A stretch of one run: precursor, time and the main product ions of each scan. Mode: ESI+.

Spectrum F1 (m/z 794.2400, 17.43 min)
strong (>30%): 184.0879 505.1524 507.1476 735.5168 745.2544 759.2163
medium (5-30%): 281.0730 283.0551 357.1281 359.1218 373.1451 430.1439 431.1675 432.1885 433.0707 447.1491 448.1858 504.1985 506.1511 523.2675 743.7602 744.6053

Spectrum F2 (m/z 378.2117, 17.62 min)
strong (>30%): 97.0901 99.0475 113.0208 115.1422 123.1354 141.1443 248.2018 360.2726 361.2608
medium (5-30%): 101.0847 111.0682 125.0799 136.9752 153.1601 155.1234 157.1133 171.0804 293.1742 318.2389 320.2552 343.2061 359.3652

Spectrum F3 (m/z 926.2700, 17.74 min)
strong (>30%): 429.1178 430.1290 431.1816 891.2072
medium (5-30%): 281.1486 341.0443 342.0892 343.0397 355.0870 356.0950 357.1019 371.1256 372.0844 373.1231 445.0768 446.1454 447.1642 503.2556 505.2504 653.2261 889.8693
weak (<5%): 282.1559

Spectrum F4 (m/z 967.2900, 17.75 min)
strong (>30%): 279.2187 351.1995 429.4984 477.0454 483.1852 559.6463 594.3503 600.3788 609.5258 679.2947 683.3240 836.5588 840.5432 843.8473 881.6774 893.4711 904.4849 906.4979 907.7802 908.3839 930.9454 948.8362

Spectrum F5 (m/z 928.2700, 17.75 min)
strong (>30%): 149.0450 281.0510 285.0093 355.0681 356.0734 357.0675 358.0707 361.0230
medium (5-30%): 94.8744 225.0450 228.7991 274.2837 280.0798 287.0063 299.0589 341.0148 342.0198 343.0147 359.0327 412.8011 431.1024 656.3026

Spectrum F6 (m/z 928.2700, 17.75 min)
strong (>30%): 431.0648 893.0934
medium (5-30%): 342.9567 355.0762 356.0826 357.0699 358.0850 358.9916 371.1465 372.1945 373.1419 429.1169 430.1155 432.0630 433.0875 447.2265 891.5886
weak (<5%): 281.0623 342.0449 446.1550 505.2259 653.1935

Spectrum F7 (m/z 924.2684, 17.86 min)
strong (>30%): 285.0097 341.0178 355.0704 359.0291
medium (5-30%): 149.0451 221.0853 223.0643 225.0426 266.9981 281.0508 299.0617 371.0982 429.0889
weak (<5%): 103.0575 207.0318 278.7387 292.8394 328.3671 344.9757 657.5745 828.3265 829.2440

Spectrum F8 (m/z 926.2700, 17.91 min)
strong (>30%): 429.1169 431.1207 891.1267
medium (5-30%): 281.0984 341.0613 342.0757 355.0822 356.0868 357.0635 371.0793 372.1506 373.1304 430.1014 445.2260 446.2062 447.2368 505.1469 653.2387 889.3936
weak (<5%): 343.1405 577.2402 651.1641

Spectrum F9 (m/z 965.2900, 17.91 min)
strong (>30%): 371.1765 376.3956 591.5306 649.5751 656.7452 693.3199 725.5030 740.6429 760.5237 776.7285 793.6456 806.6503 819.6334 833.5029 844.8961 861.5770 886.6696 890.7459 891.5981 905.6697 946.4263 947.8880

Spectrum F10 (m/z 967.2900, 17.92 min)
strong (>30%): 383.2656 450.3206 561.3817 563.5764 621.4120 676.3306 684.2947 777.5988 793.6225 821.5438 837.8741 881.8057 906.6650 907.4955 908.6344 931.9667 944.7621
medium (5-30%): 387.0973 437.2346 541.2742 609.5991 818.3972

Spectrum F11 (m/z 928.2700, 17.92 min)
strong (>30%): 431.1352 893.2323
medium (5-30%): 343.0687 344.1305 345.0384 355.1108 356.2443 357.0543 358.0729 373.0420 429.0742 430.2025 432.0778 433.0984 445.2324 446.2516 447.2350 505.1862 655.2157 892.3274 909.8165 910.7446

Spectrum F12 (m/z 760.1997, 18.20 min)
strong (>30%): 184.0736 223.0639 281.0514 299.0622 355.0705
medium (5-30%): 185.0771 186.0779 225.0432 266.9996 285.0099 341.0182 359.0287 371.1011 429.0893
weak (<5%): 124.9998 149.0449 187.0812 207.0323 297.0819 415.0396 619.4686

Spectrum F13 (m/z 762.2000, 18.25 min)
strong (>30%): 223.0639 281.0514 299.0615 355.0704 356.0707 357.0677
medium (5-30%): 184.0733 224.0641 225.0461 282.0513 283.0486 285.0100 287.0079 300.0627 301.0596 341.0172 343.0169 371.1003 373.0994 429.0880 430.0900 431.0889

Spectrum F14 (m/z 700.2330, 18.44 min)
strong (>30%): 281.0512 285.0097 355.0702
medium (5-30%): 149.0449 223.0638 225.0432 266.9989 299.0619 341.0178 359.0286 429.0880
weak (<5%): 207.0330 297.0819 371.1005 415.0356

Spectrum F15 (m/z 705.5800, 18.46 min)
strong (>30%): 184.0734
medium (5-30%): 185.0770 186.0777

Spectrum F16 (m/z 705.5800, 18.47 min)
strong (>30%): 184.1156
medium (5-30%): 185.0662 186.1262 686.6392 687.7379

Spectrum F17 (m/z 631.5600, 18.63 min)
strong (>30%): 342.3392
medium (5-30%): 271.2732 272.2878 343.2796
weak (<5%): 345.3096 346.3614

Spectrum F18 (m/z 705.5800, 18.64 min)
strong (>30%): 184.0639
medium (5-30%): 185.0829 186.0357 686.6694 687.7034

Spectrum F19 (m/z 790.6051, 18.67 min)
strong (>30%): 184.0734
weak (<5%): 118.9917 120.0210 141.8363 196.9962 225.2199 246.8326 255.1935 255.2050 317.7327 321.8022 411.4594 418.6687 448.4423 605.5261 649.5212

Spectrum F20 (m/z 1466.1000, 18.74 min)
strong (>30%): 732.7264 733.7042 734.6706
medium (5-30%): 746.7104 747.7055 748.7031 916.7223
weak (<5%): 915.7529 917.7434 1406.2463 1407.2313

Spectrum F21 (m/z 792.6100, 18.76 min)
strong (>30%): 733.5535 734.6088 754.5851
medium (5-30%): 609.5201 651.6650 732.5768 755.6101 765.6674
weak (<5%): 184.0567 623.6174 629.6835 749.3415

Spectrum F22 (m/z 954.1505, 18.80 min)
strong (>30%): 149.0449 221.0844 400.9855 460.9519 534.9706 594.9370 654.9041 668.9563 728.9227 742.9741
medium (5-30%): 147.0653 167.0554 225.0424 239.0953 281.0511 299.0614 341.0182 344.9759 359.0290 418.9946 475.0030 608.9919

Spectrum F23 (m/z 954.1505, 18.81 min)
strong (>30%): 831.0259 905.0992 919.0939
medium (5-30%): 817.0493 847.0737 849.0591 921.1315 936.3310 937.1498
weak (<5%): 683.0646 742.9937 920.4361

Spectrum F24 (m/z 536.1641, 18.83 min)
strong (>30%): 149.0450 281.0514 299.0620 415.0372
medium (5-30%): 147.0658 167.0556 221.0846 223.0639 239.0952 326.9662 341.0182 344.9769 359.0289
weak (<5%): 225.0433 355.0704 503.1083

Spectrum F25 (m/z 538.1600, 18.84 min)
strong (>30%): 149.0448 281.0511 282.0514 283.0484 299.0618 300.0623 301.0589 417.0350
medium (5-30%): 147.0655 150.0437 151.0415 167.0556 221.0845 223.0652 328.9633 343.0156 344.9758 345.9774 346.9741 361.0261 415.0356 416.0373

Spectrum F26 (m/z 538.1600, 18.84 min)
strong (>30%): 505.1540 521.1307
medium (5-30%): 281.0899 282.0580 283.0657 504.3492 520.1661
weak (<5%): 299.0187 300.0715 301.0536 521.7672

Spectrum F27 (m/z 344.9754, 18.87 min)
strong (>30%): 327.3699
medium (5-30%): 275.3037 307.2211 309.3559 328.2278
weak (<5%): 317.2920

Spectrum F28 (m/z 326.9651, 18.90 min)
strong (>30%): 326.9655
weak (<5%): 311.9418

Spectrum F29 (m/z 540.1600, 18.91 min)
strong (>30%): 149.0448 151.0415 281.0512 283.0486 284.0493 285.0459 301.0590 302.0591 303.0568 419.0321
medium (5-30%): 147.0658 150.0439 223.0798 282.0516 299.0618 300.0617 343.0153 346.9740 348.9731 361.0254 417.0353 418.0342

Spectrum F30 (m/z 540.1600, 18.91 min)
strong (>30%): 507.1518 523.1962
medium (5-30%): 283.0484 522.2597
weak (<5%): 281.0766 282.0988 284.0800 285.0772 301.0295 303.0155 506.1393

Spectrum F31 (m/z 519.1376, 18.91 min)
strong (>30%): 149.0448 281.0511 299.0617 344.9765
medium (5-30%): 147.0656 167.0555 221.0846 223.0640 225.0412 239.0956 326.9658 341.0167 359.0287 415.0365
weak (<5%): 100.0898 158.8959 182.0295 283.0300 284.9975 342.0558 387.1149 441.5070

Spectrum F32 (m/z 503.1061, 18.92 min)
strong (>30%): 149.0450 281.0513 299.0620 344.9768 415.0372
medium (5-30%): 147.0658 167.0556 221.0845 239.0952 326.9662 341.0180 359.0289
weak (<5%): 225.0429 399.0049

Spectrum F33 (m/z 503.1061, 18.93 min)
strong (>30%): 281.0500 415.0767
medium (5-30%): 221.1180 299.0636 341.0374
weak (<5%): 239.0382 359.0480

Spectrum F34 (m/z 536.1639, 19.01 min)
strong (>30%): 149.0449 281.0512 299.0619 415.0370
medium (5-30%): 147.0656 167.0556 221.0844 223.0637 239.0949 326.9657 341.0179 344.9766 359.0287
weak (<5%): 225.0431 355.0712 503.1080

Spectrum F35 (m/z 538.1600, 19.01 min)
strong (>30%): 149.0449 281.0513 282.0517 283.0484 299.0617 300.0627 301.0591 346.9744 417.0351
medium (5-30%): 147.0660 150.0439 151.0418 167.0555 221.0842 223.0665 328.9632 341.0172 343.0149 344.9767 361.0259 415.0354 416.0371

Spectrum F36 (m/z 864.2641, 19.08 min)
strong (>30%): 184.0733 237.0793 355.0703
medium (5-30%): 149.0448 207.9984 223.0645 266.9979 281.0509 285.0104 299.0603 341.0175 359.0284 429.0864
weak (<5%): 110.9361 125.0873 131.1543 252.2122 383.1599 415.0310 526.3348 820.6528 859.9946

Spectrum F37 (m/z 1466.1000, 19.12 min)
strong (>30%): 732.7047 733.6970 734.6890
medium (5-30%): 746.7230 747.7172 748.7767 916.8252
weak (<5%): 915.8816 917.8787 1406.2552 1407.3433

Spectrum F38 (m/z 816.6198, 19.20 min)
strong (>30%): 631.6193
medium (5-30%): 629.6078 630.6680 675.6225 758.1525 758.7816
weak (<5%): 632.2969 756.8920 773.0239 799.6345

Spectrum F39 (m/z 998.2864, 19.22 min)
strong (>30%): 280.9935 355.0436 356.0544 429.0785 430.1262 503.0798 504.1644 963.7950 964.4245
medium (5-30%): 282.0639 298.8636 341.0965 342.0454 371.1212 372.1406 445.1570 446.2054 519.1105 520.1967 726.2354 742.2145 962.6959

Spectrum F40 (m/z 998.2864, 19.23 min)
strong (>30%): 281.0438 355.0737 371.1044 429.0855 445.0920 503.0978 963.3361
medium (5-30%): 266.9447 285.0730 298.9874 341.1237 359.0516 519.2263 725.1867 947.2884 961.3748 962.5116
weak (<5%): 268.9591 325.0330 415.0803 651.2446 741.3223

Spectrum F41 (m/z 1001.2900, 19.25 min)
strong (>30%): 429.0618 430.1140 505.2592 965.6825 966.3829
medium (5-30%): 267.0396 281.0672 283.0673 301.0914 342.9992 355.1332 356.1784 357.1281 358.0583 431.0916 432.0864 446.1667 447.2144 503.1812 504.1851 506.2081 964.7734

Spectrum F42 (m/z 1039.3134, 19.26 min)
strong (>30%): 258.1880 357.1237 455.1229 503.5969 595.2246 678.7080 728.7407 743.3145 765.3425 780.2559 781.0308 783.8257 796.7482 832.0832 833.9015 894.0199 978.6119 979.7875 1022.0173
medium (5-30%): 633.5383 793.6781 918.7665

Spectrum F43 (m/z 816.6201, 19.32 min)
strong (>30%): 631.6611 675.5261 758.6522
medium (5-30%): 629.6613 630.5836
weak (<5%): 633.6282 755.5626 757.5942 773.0355 799.7274

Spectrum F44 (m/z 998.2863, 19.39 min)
strong (>30%): 281.1572 355.1008 429.1573 445.2039 503.1810 963.3125
medium (5-30%): 267.1073 284.9998 299.2193 341.1198 371.1064 519.2941 740.9131 950.1250 961.7016
weak (<5%): 223.1654 297.2561 325.1179 359.0663 415.2009 725.2492 938.6826

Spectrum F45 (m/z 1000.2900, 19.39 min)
strong (>30%): 429.1812 431.0664 505.1614 963.8940 965.1525
medium (5-30%): 281.0913 285.1479 299.1409 300.1826 326.0672 341.0308 355.1992 356.1555 357.0267 371.1872 373.2066 430.1535 445.1479 503.1047 504.0286 939.5975
weak (<5%): 287.0001

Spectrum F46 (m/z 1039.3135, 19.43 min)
strong (>30%): 385.3217 538.6022 662.4090 679.5137 734.3612 735.7366 754.5400 755.7048 756.5516 767.8019 779.4637 819.6741 863.7125 867.8580 875.9163 885.1681 890.0577 916.5326 975.1249 978.8117 979.7786 993.7274

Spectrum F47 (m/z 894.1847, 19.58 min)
strong (>30%): 149.0449 221.0847 460.9515 534.9702 594.9372 668.9565
medium (5-30%): 147.0662 167.0555 225.0434 239.0950 281.0511 285.0096 299.0620 344.9771 400.9854 418.9967 474.9974 608.9895
weak (<5%): 341.0182 355.0697 652.9119 834.5299

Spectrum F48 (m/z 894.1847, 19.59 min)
strong (>30%): 845.1559 859.1908 877.1606
medium (5-30%): 757.1083 861.1789
weak (<5%): 683.0757 771.2371 834.6732 857.8136

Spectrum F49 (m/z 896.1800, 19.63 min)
strong (>30%): 847.1297 861.2123 879.1797
medium (5-30%): 759.1461 773.2776 863.2245
weak (<5%): 685.0476 789.2130 810.6816 859.8346 877.7972

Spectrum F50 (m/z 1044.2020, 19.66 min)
strong (>30%): 993.1311
medium (5-30%): 905.1984 1008.8357 1009.4648
weak (<5%): 817.1595 831.2145 1026.9354

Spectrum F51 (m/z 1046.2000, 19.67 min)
strong (>30%): 995.1481 1011.1463
medium (5-30%): 907.1200 994.1215
weak (<5%): 833.2845 1028.8804

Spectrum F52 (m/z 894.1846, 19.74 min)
strong (>30%): 771.0986 787.1479 876.5620 877.1932
medium (5-30%): 757.2010 786.2808 845.1104 859.1252 861.2110 875.7388
weak (<5%): 682.9999 708.7031 808.6733 875.0782 878.4193

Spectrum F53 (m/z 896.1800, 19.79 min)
strong (>30%): 773.1909 789.2213 879.1693
medium (5-30%): 771.2077 772.3214 788.3178 847.1719 861.3493 877.8120
weak (<5%): 759.1514 787.4962 835.9166 860.4313 863.1151 880.2395

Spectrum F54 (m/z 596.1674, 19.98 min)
strong (>30%): 221.0843 355.0700
medium (5-30%): 149.0448 239.0950 266.9989 281.0511 285.0096 299.0618 400.9847 415.0367 418.9948
weak (<5%): 147.0658 167.0554 326.9660 344.9768 489.0565

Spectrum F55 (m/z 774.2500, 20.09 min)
strong (>30%): 184.0510 355.0588 371.0726 429.1472 445.0814 649.5710
medium (5-30%): 185.0623 266.9623 281.0468 285.0057 297.0530 299.1011 341.0089 358.9691 385.3946 390.2677 503.1398 519.1808 650.6058
weak (<5%): 223.0667 593.2124 756.6107

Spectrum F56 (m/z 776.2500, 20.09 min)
strong (>30%): 184.0734 185.0765 285.0093 355.0697 356.0693 357.0671 635.5002
medium (5-30%): 149.0453 164.0084 186.0779 223.0637 281.0510 283.0475 286.0098 287.0060 299.0623 301.0608 341.0171 343.0142 359.0277 360.0296 361.0266

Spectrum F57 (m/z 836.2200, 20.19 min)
strong (>30%): 184.0540 651.6226 819.1719
medium (5-30%): 185.0711 208.0230 629.5954 652.5760 713.1420 729.1971 738.6796 748.6495 749.6445 776.6569 777.6794 787.1112 817.7460
weak (<5%): 528.4682 650.6337 775.9002 793.5251 801.2028 803.2080

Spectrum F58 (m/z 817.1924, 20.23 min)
strong (>30%): 711.1617 727.1512 757.5969
medium (5-30%): 221.0535 535.0323 609.1397 623.0646 631.7606 675.5949 697.0820 758.6154 773.5941 785.2831 799.1732 801.2916
weak (<5%): 489.0464 548.9933 563.1905 631.0240 710.0085 726.1087 729.1118

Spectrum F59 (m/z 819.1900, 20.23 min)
strong (>30%): 677.6669 699.1218 713.1542 729.2699 759.6106 760.5224 801.3762
medium (5-30%): 184.1183 476.8986 623.1685 624.1989 625.1621 635.6545 636.6474 678.5920 698.2576 711.1088 712.1465 728.4165 786.6462 787.2648 803.2341

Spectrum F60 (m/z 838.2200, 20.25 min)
strong (>30%): 184.0845 653.6846 821.2610
medium (5-30%): 185.0727 208.0511 630.6752 652.6560 750.6819 751.8030 778.7228 780.6972 789.3502 803.2877 820.1391
weak (<5%): 507.4487 509.3648 554.6555 631.7037 731.2119 740.7919 777.7822 779.7538

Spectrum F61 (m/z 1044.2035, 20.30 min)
strong (>30%): 993.2830 1009.2933
medium (5-30%): 669.1550 683.2595 771.1476 803.1276 806.7537 807.7618 817.2821 891.1418 905.2435 979.2299 985.0471 992.3928 1008.5522 1011.3123 1025.9552 1026.8918
weak (<5%): 882.8674 921.2144 985.7586 995.1415

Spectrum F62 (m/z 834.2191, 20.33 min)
strong (>30%): 184.0735
medium (5-30%): 146.9819 650.5212
weak (<5%): 124.9998 628.5391 649.5156 651.5259

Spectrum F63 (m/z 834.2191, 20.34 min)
strong (>30%): 184.0316 774.5882 775.6381
medium (5-30%): 650.5750 651.6449 773.6155
weak (<5%): 649.6083 817.1326

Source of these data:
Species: Homo sapiens
Acquired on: LTQ Orbitrap Velos
Treatment: mock infection (no virus)
Extract: chloroform/methanol lipid phase (MPLEx)
Method: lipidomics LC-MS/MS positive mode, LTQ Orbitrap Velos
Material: hepatocarcinoma cell line cells
Time: 0 h
Data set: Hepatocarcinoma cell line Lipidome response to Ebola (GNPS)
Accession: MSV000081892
